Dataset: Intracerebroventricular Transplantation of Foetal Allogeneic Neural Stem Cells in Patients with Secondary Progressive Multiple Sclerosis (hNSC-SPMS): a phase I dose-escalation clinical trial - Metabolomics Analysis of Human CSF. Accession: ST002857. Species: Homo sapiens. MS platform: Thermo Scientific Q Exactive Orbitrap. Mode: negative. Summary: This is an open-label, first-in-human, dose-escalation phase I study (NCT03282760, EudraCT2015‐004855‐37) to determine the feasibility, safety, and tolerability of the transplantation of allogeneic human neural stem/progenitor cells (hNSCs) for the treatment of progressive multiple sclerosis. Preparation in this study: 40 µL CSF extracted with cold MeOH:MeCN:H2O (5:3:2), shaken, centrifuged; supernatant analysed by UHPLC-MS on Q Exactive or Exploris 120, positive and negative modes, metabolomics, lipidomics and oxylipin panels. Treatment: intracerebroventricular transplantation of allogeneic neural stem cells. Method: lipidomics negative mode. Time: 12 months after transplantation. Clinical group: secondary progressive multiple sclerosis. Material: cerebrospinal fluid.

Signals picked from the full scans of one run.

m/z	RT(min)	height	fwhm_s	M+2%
442.9929	0.41	9.0e4	8	-
516.9518	0.41	8.1e4	4	-
352.9457	0.41	7.3e4	3	-
344.9586	0.41	6.7e4	5	-
492.9078	0.41	6.2e4	4	-
478.9747	0.41	5.3e4	5	-
227.1011	0.41	5.0e4	5	-
724.9850	0.41	4.9e4	3	-
466.9540	0.41	4.1e4	3	-
262.9553	0.41	4.0e4	4	-
422.9909	0.41	3.6e4	7	-
224.0316	0.41	1.0e5	6	-
236.1402	0.41	6.7e4	59	-
396.9717	0.41	6.6e4	4	-
146.0237	0.41	6.2e4	4	-
642.9810	0.41	5.4e4	5	-
635.0021	0.41	5.2e4	3	-
314.9690	0.41	4.4e4	4	-
249.0231	0.41	4.4e4	3	-
166.0977	0.41	4.0e4	61	-
226.0066	0.41	3.9e4	5	-
405.0243	0.41	3.0e4	6	-
168.0188	0.41	2.4e4	3	-
529.0380	0.42	5.0e4	11	-
145.0972	0.42	4.5e4	11	-
263.0954	0.42	3.6e4	11	-
192.1137	0.43	5.1e4	61	-
173.1036	0.43	4.9e4	11	-
463.0125	0.43	4.6e4	11	-
552.9995	0.43	3.8e4	5	-
229.1093	0.43	3.7e4	44	-
470.9970	0.43	3.4e4	4	-
717.0045	0.43	3.0e4	2	-
277.0158	0.43	2.3e4	7	-
543.1199	0.44	2.3e4	11	-
242.1761	0.44	9.2e4	5	-
151.0503	0.44	4.2e4	54	-
481.9831	0.44	3.2e4	9	-
398.9816	0.44	2.8e4	13	-
259.0829	0.44	2.1e4	7	-
302.9169	0.44	1.8e4	7	-
301.1672	0.44	1.7e4	39	-
204.0774	0.44	1.5e4	39	-
299.0065	0.45	8.6e4	24	-
249.1357	0.45	2.9e4	41	-
278.1512	0.45	2.3e4	50	-
572.1127	0.45	1.8e4	3	-
231.1345	0.45	1.7e4	39	-
231.1249	0.46	3.1e4	48	-
192.9580	0.46	2.8e4	7	-
213.1241	0.46	2.3e4	40	-
157.0511	0.46	2.2e4	41	-
222.6799	0.46	1.8e4	3	-
211.9290	0.46	1.6e4	5	-
381.0095	0.47	5.2e4	16	-
208.1086	0.47	4.8e4	55	-
179.0818	0.47	4.4e4	90	-
217.1091	0.47	4.3e4	50	-
176.9801	0.47	4.3e4	9	-
317.9767	0.47	2.9e4	29	-
189.0775	0.47	2.6e4	43	-
300.0256	0.47	2.6e4	20	-
138.0662	0.47	1.5e4	44	-
127.0501	0.47	1.4e4	53	-
232.1201	0.47	1.2e4	36	-
247.1201	0.48	2.4e4	40	-
255.1716	0.48	1.4e4	37	-
337.2363	0.48	1.4e4	8	-
222.1244	0.48	6.1e4	126	-
191.0932	0.48	3.4e4	42	-
399.9798	0.48	3.1e4	10	-
245.1506	0.48	1.5e4	3	-
260.1168	0.48	1.5e4	3	-
299.1515	0.48	1.2e4	19	-
242.1397	0.48	1.2e4	37	-
188.0823	0.49	5.2e4	46	-
261.1358	0.49	2.8e4	41	-
178.9775	0.49	2.0e4	5	-
201.0776	0.49	1.6e4	39	-
248.1405	0.50	6.2e4	65	-
205.1089	0.50	4.4e4	50	-
162.0664	0.50	3.7e4	54	-
132.0556	0.50	3.5e4	46	-
174.0664	0.50	3.4e4	56	-
182.0928	0.50	3.3e4	45	-
241.1095	0.50	1.7e4	33	-
176.0822	0.50	7.2e4	43	-
204.1138	0.50	5.3e4	66	-
321.1198	0.50	2.9e4	10	-
193.1088	0.50	2.8e4	48	-
180.0771	0.50	2.5e4	45	-
252.1354	0.50	2.3e4	42	-
218.1295	0.50	1.7e4	46	-
178.0615	0.50	1.7e4	38	-
230.1044	0.50	1.4e4	38	-
272.1408	0.50	1.3e4	7	-
138.0186	0.50	1.3e4	5	-
284.1170	0.50	1.1e4	3	-
262.0977	0.51	2.7e4	11	-
277.1670	0.51	2.0e4	50	-
256.1203	0.51	1.4e4	35	-
524.1358	0.51	1.1e4	21	-
185.0998	0.51	1.0e4	4	-
147.0553	0.52	3.2e4	59	-
152.9671	0.52	2.9e4	8	-
296.1617	0.52	1.6e4	3	-
310.9313	0.52	1.3e4	3	-
143.0815	0.52	1.1e4	3	-
150.9878	0.52	8.5e4	7	-
209.0667	0.52	4.3e4	10	-
220.1090	0.52	4.2e4	60	-
171.0668	0.52	2.9e4	46	-
235.1200	0.52	2.8e4	62	-
139.0502	0.52	1.7e4	59	-
270.1360	0.52	1.5e4	34	-
168.0364	0.52	1.4e4	5	-
187.1081	0.52	1.1e4	6	-
225.0617	0.53	1.0e5	10	-
247.0313	0.53	2.6e4	6	-
165.2613	0.53	1.9e4	3	-
433.0191	0.53	1.5e4	5	-
326.9262	0.53	1.5e4	4	-
226.0611	0.53	1.1e4	5	-
305.0314	0.54	6.1e4	7	-
242.0378	0.54	3.4e4	9	-
308.9305	0.54	1.0e4	4	-
260.1407	0.55	2.8e4	47	-
243.0357	0.55	2.8e4	7	-
168.0402	0.55	1.4e4	6	-
138.0743	0.55	9.1e3	3	-
227.0219	0.55	1.6e4	20	-
293.1624	0.55	1.4e4	6	-
324.9253	0.55	1.0e4	3	-
246.1357	0.55	8.6e3	10	-
225.1355	0.56	9.1e3	4	-
160.0507	0.57	1.7e4	35	-
522.0834	0.57	9.0e3	10	-
234.1247	0.58	4.6e4	72	-
181.0351	0.58	3.6e4	14	-
293.1762	0.58	1.6e4	6	-
226.0289	0.58	1.4e4	7	-
635.0024	0.58	1.1e4	6	-
470.9959	0.58	1.1e4	6	-
186.0666	0.58	1.0e4	32	-
265.1310	0.58	9.7e3	8	-
151.0603	0.58	9.1e3	8	-
447.0824	0.59	1.1e4	9	-
187.0618	0.59	1.0e4	18	-
508.1210	0.60	9.1e3	4	-
269.0132	0.61	1.6e4	37	-
207.0882	0.61	1.2e4	35	-
178.0867	0.61	1.2e4	22	-
270.0788	0.61	8.8e3	3	-
195.1385	0.61	8.2e3	3	-
297.2438	0.61	1.5e4	37	-
351.0162	0.61	1.2e4	8	-
182.1179	0.61	9.8e3	7	-
151.0696	0.61	9.6e3	3	-
595.1215	0.61	9.5e3	6	-
327.1928	0.61	9.1e3	5	-
270.2158	0.61	9.0e3	4	-
173.0924	0.62	1.3e4	19	-
218.1044	0.62	9.9e3	7	-
255.1250	0.62	9.4e3	8	-
216.1236	0.63	1.9e4	59	-
306.1826	0.63	1.4e4	37	-
160.0871	0.63	1.3e4	35	-
146.0813	0.63	1.2e4	37	-
466.1116	0.63	9.8e3	5	-
214.1085	0.63	8.6e3	18	-
194.0817	0.63	8.4e3	6	-
320.1982	0.63	1.0e4	20	-
169.0861	0.63	9.2e3	12	-
230.0934	0.63	8.7e3	10	-
179.0930	0.64	2.4e4	46	-
215.1399	0.64	1.1e4	3	-
173.1175	0.64	9.3e3	11	-
208.0975	0.64	9.3e3	4	-
265.1672	0.65	1.1e4	17	-
198.0776	0.65	1.1e4	5	-
400.9986	0.65	1.0e4	23	-
251.1150	0.65	7.7e3	2	-
244.1554	0.65	9.9e3	14	-
142.0499	0.65	9.0e3	9	-
277.1310	0.65	8.8e3	3	-
227.0041	0.66	1.1e4	3	-
164.8946	0.67	3.5e4	47	-
571.1114	0.67	9.9e3	13	-
128.0341	0.67	9.0e3	3	-
277.1560	0.67	8.6e3	4	-
189.0664	0.67	7.9e3	2	-
274.1314	0.68	7.6e3	3	-
164.0821	0.69	1.1e5	47	-
130.0399	0.69	3.9e4	54	-
229.1190	0.69	9.4e3	3	-
247.1451	0.69	8.6e3	6	-
245.1507	0.70	1.4e4	32	-
161.0823	0.70	9.7e3	29	-
183.1020	0.70	8.5e3	8	-
250.1196	0.70	2.7e4	49	-
151.0696	0.70	1.0e4	26	-
150.0744	0.70	1.0e4	14	-
172.0872	0.70	9.2e3	6	-
199.0980	0.70	7.5e3	3	-
191.1283	0.71	1.1e4	31	-
184.1166	0.71	1.1e4	31	-
288.1469	0.71	1.0e4	16	-
182.1009	0.71	8.9e3	8	-
194.1293	0.72	1.0e4	29	-
508.1205	0.72	8.1e3	6	-
281.2489	0.72	8.1e3	2	-
246.1248	0.73	3.2e4	47	-
192.0772	0.73	3.1e4	45	-
258.1249	0.73	1.2e4	30	-
187.0977	0.73	1.1e4	30	-
226.1559	0.73	1.0e4	15	-
131.0603	0.73	1.9e4	44	-
190.0616	0.73	1.0e4	12	-
237.1437	0.73	9.3e3	6	-
298.1774	0.73	9.0e3	4	-
318.9954	0.73	8.6e3	5	-
271.1202	0.73	8.0e3	4	-
153.1023	0.74	9.3e4	48	-
151.0866	0.74	5.7e4	70	-
165.0660	0.74	4.8e4	48	-
227.0936	0.74	1.2e4	34	-
134.0712	0.74	1.1e4	36	-
204.9399	0.74	1.1e4	29	-
271.1665	0.74	1.1e4	25	-
281.1874	0.74	1.1e4	17	-
257.1406	0.74	1.0e4	26	-
192.9581	0.74	9.1e3	16	-
200.0929	0.74	8.5e3	15	-
226.0287	0.74	8.4e3	3	-
156.0769	0.74	8.0e3	3	-
167.0817	0.75	6.6e4	47	-
127.0865	0.75	4.3e4	53	-
147.0667	0.75	1.6e4	39	-
183.0667	0.75	8.8e3	6	-
241.1558	0.75	2.1e4	40	-
175.1332	0.75	8.8e3	6	-
213.0778	0.75	8.7e3	14	-
251.1151	0.76	8.3e3	3	-
314.1626	0.76	8.1e3	3	-
146.0713	0.77	3.1e4	50	-
256.1303	0.77	8.1e3	3	-
247.1452	0.77	8.1e3	8	-
198.0589	0.78	1.1e5	15	-
296.1617	0.78	1.2e4	31	-
191.1013	0.78	1.1e4	23	-
272.1514	0.78	9.4e3	5	-
290.1623	0.78	8.6e3	4	-
595.1212	0.78	7.9e3	3	-
172.0508	0.78	7.3e3	5	-
171.0767	0.78	1.3e4	39	-
252.1718	0.78	9.2e3	14	-
203.0821	0.78	9.0e3	6	-
151.0604	0.79	1.0e4	6	-
206.9057	0.79	1.0e4	10	-
207.0772	0.79	9.4e3	8	-
293.1762	0.79	9.1e3	5	-
212.0748	0.79	8.6e3	3	-
177.0855	0.79	7.8e3	7	-
164.0457	0.79	7.2e3	4	-
447.0828	0.80	9.0e3	3	-
281.2489	0.80	6.8e3	3	-
219.1248	0.80	2.6e4	50	-
282.1826	0.80	1.0e4	17	-
162.8925	0.81	7.9e4	43	-
202.0981	0.81	4.9e4	45	-
199.0623	0.81	1.4e4	25	-
200.9033	0.81	8.7e3	5	-
159.8929	0.82	5.4e4	42	-
156.8939	0.82	4.9e4	50	-
198.0774	0.82	9.9e3	14	-
372.0663	0.82	9.8e3	6	-
291.1829	0.82	7.9e3	3	-
226.1195	0.82	1.8e4	39	-
238.8701	0.82	9.5e3	19	-
160.8918	0.83	5.6e4	41	-
229.1191	0.83	1.0e4	11	-
184.1084	0.84	1.3e4	36	-
270.2158	0.84	1.1e4	12	-
242.1045	0.84	9.7e3	17	-
217.0980	0.85	1.1e4	36	-
277.1561	0.85	9.9e3	11	-
172.0872	0.85	8.6e3	3	-
155.0605	0.85	8.2e3	5	-
319.1777	0.85	1.0e4	23	-
231.1137	0.85	9.6e3	17	-
209.1040	0.85	9.1e3	14	-
221.0667	0.85	6.7e3	2	-
150.0663	0.86	1.1e5	49	-
149.0710	0.86	9.1e4	45	-
264.1354	0.86	2.6e4	59	-
214.0982	0.86	2.0e4	42	-
168.1134	0.86	2.0e4	61	-
131.0353	0.86	1.3e4	35	-
279.1465	0.86	1.2e4	31	-
237.8711	0.86	1.1e4	16	-
301.0603	0.86	1.0e4	5	-
186.0777	0.86	9.2e3	6	-
237.1609	0.86	7.6e3	6	-
137.0709	0.87	1.2e5	48	-
190.0979	0.87	8.9e4	63	-
158.8922	0.87	3.3e4	44	-
223.1085	0.87	2.2e4	39	-
241.1193	0.87	1.5e4	37	-
170.0716	0.87	1.1e4	24	-
154.1057	0.87	1.1e4	20	-
133.0760	0.87	1.1e4	17	-
146.0350	0.87	9.8e3	5	-
276.1467	0.87	9.7e3	9	-
212.1036	0.87	3.3e4	53	-
244.1555	0.87	9.1e3	4	-
218.9988	0.87	8.9e3	6	-
333.1935	0.87	8.9e3	4	-
214.1085	0.87	8.3e3	10	-
318.9953	0.87	7.7e3	6	-
177.0770	0.88	4.3e4	22	-
203.0933	0.88	4.0e4	43	-
144.0556	0.88	2.1e4	51	-
228.1141	0.88	1.1e4	28	-
187.0618	0.88	1.0e4	3	-
164.0901	0.88	9.4e3	14	-
215.1399	0.88	9.0e3	10	-
175.1332	0.89	7.3e3	4	-
272.1409	0.90	1.2e4	27	-
255.1252	0.90	1.0e4	11	-
232.1553	0.90	9.4e3	8	-
190.0617	0.90	8.2e3	5	-
260.1162	0.90	7.3e3	4	-
204.9034	0.90	2.4e4	41	-
222.0883	0.90	8.2e3	5	-
129.0545	0.90	7.8e3	3	-
161.8932	0.91	3.3e4	47	-
206.1293	0.91	1.6e4	38	-
206.9057	0.91	1.1e4	13	-
182.1009	0.91	8.0e3	6	-
249.1438	0.91	7.9e3	5	-
293.1763	0.92	1.5e4	7	-
253.1197	0.92	8.8e3	3	-
199.0979	0.92	7.8e3	2	-
228.2049	0.92	1.6e4	37	-
189.1239	0.92	8.9e3	8	-
209.1040	0.92	8.8e3	2	-
177.0855	0.92	8.0e3	2	-
226.1085	0.92	7.5e3	5	-
172.0873	0.93	9.3e3	4	-
240.8706	0.94	1.5e4	26	-
198.9049	0.94	1.5e4	35	-
235.1088	0.94	1.1e4	32	-
203.1185	0.94	9.1e3	3	-
148.0870	0.94	7.0e3	2	-
177.9675	0.94	9.5e3	11	-
272.1513	0.94	8.0e3	6	-
234.8720	0.95	1.0e4	15	-
240.0638	0.96	1.9e4	17	-
307.1779	0.96	9.2e3	7	-
270.2157	0.96	9.1e3	11	-
203.0821	0.96	8.7e3	3	-
200.0929	0.96	8.5e3	6	-
257.2395	0.96	8.4e3	5	-
333.1934	0.97	8.8e3	5	-
212.0932	0.97	8.4e3	3	-
163.0504	0.97	8.1e3	11	-
187.0619	0.97	7.9e3	6	-
143.0452	0.97	7.0e4	43	-
125.0708	0.97	3.1e4	53	-
303.1830	0.97	9.6e3	4	-
251.1151	0.97	9.6e3	5	-
197.0927	0.98	3.7e4	80	-
288.1819	0.98	1.1e4	13	-
375.0246	0.98	1.1e4	8	-
194.0817	0.98	8.9e3	7	-
204.1236	0.98	8.4e3	5	-
284.1701	0.98	7.8e3	5	-
150.0744	0.98	7.6e3	3	-
126.9038	0.98	7.5e3	3	-
447.0824	0.99	8.5e3	3	-
253.2173	0.99	1.7e4	38	-
195.1384	0.99	1.6e4	7	-
243.1349	0.99	1.2e4	34	-
242.1510	0.99	8.5e3	5	-
244.1554	1.00	1.1e4	9	-
304.1671	1.00	1.0e4	19	-
207.0771	1.00	7.8e3	5	-
223.1336	1.01	3.2e4	6	-
174.1127	1.01	2.1e4	51	-
135.0440	1.01	8.8e3	2	-
200.1733	1.01	8.5e3	9	-
202.1443	1.01	8.5e3	3	-
156.9899	1.01	7.2e3	3	-
255.0547	1.02	1.8e4	8	-
209.1041	1.02	9.0e3	3	-
225.1354	1.02	8.2e3	5	-
133.0760	1.02	7.7e3	3	-
377.0582	1.02	2.5e4	8	-
595.1215	1.02	1.0e4	5	-
320.1981	1.02	8.2e3	8	-
